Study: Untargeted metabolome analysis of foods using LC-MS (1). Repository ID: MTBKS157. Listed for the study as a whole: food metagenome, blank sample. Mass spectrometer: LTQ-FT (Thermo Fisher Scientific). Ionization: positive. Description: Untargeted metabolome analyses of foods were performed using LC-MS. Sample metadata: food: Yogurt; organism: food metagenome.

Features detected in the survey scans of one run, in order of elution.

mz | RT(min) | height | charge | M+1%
454.248 | 88.66 | 4.8e3 | - | -
964.824 | 88.71 | 6.8e3 | - | -
484.385 | 88.71 | 4.9e3 | - | -
563.832 | 88.71 | 4.8e3 | - | -
936.567 | 88.75 | 2.0e4 | 1 | 63
271.226 | 88.75 | 1.6e4 | - | -
299.239 | 88.89 | 6.7e3 | - | -
273.242 | 88.95 | 6.4e3 | - | -
806.494 | 88.95 | 6.1e3 | - | -
255.232 | 88.99 | 9.0e3 | - | -
967.412 | 88.99 | 5.1e3 | - | -
461.196 | 89.04 | 6.1e3 | - | -
875.508 | 89.04 | 5.6e3 | - | -
892.541 | 89.08 | 4.2e4 | 1 | 54
315.231 | 89.19 | 5.6e3 | - | -
959.672 | 89.19 | 5.3e3 | - | -
848.514 | 89.37 | 7.3e4 | 1 | 51
831.489 | 89.37 | 1.5e4 | 1 | 45
869.447 | 89.37 | 4.8e3 | - | -
561.194 | 89.43 | 5.0e3 | - | -
281.247 | 89.49 | 1.4e4 | - | -
673.220 | 89.49 | 4.9e3 | - | -
936.563 | 89.49 | 4.7e3 | - | -
804.488 | 89.67 | 9.3e4 | 1 | 47
787.462 | 89.67 | 1.4e4 | 1 | 49
271.227 | 89.67 | 1.1e4 | - | -
346.297 | 89.67 | 7.1e3 | 1 | 27
818.504 | 89.72 | 4.8e3 | - | -
708.486 | 89.79 | 4.5e3 | - | -
454.253 | 89.86 | 4.7e3 | - | -
760.462 | 89.99 | 8.0e4 | 1 | 49
332.279 | 89.99 | 2.2e4 | - | -
743.435 | 89.99 | 1.5e4 | 1 | 47
612.643 | 89.99 | 4.5e3 | - | -
522.248 | 90.12 | 6.8e3 | - | -
536.265 | 90.12 | 6.0e3 | - | -
445.223 | 90.12 | 5.0e3 | - | -
299.258 | 90.22 | 1.4e4 | 1 | 27
438.297 | 90.22 | 9.1e3 | - | -
333.265 | 90.22 | 7.9e3 | - | -
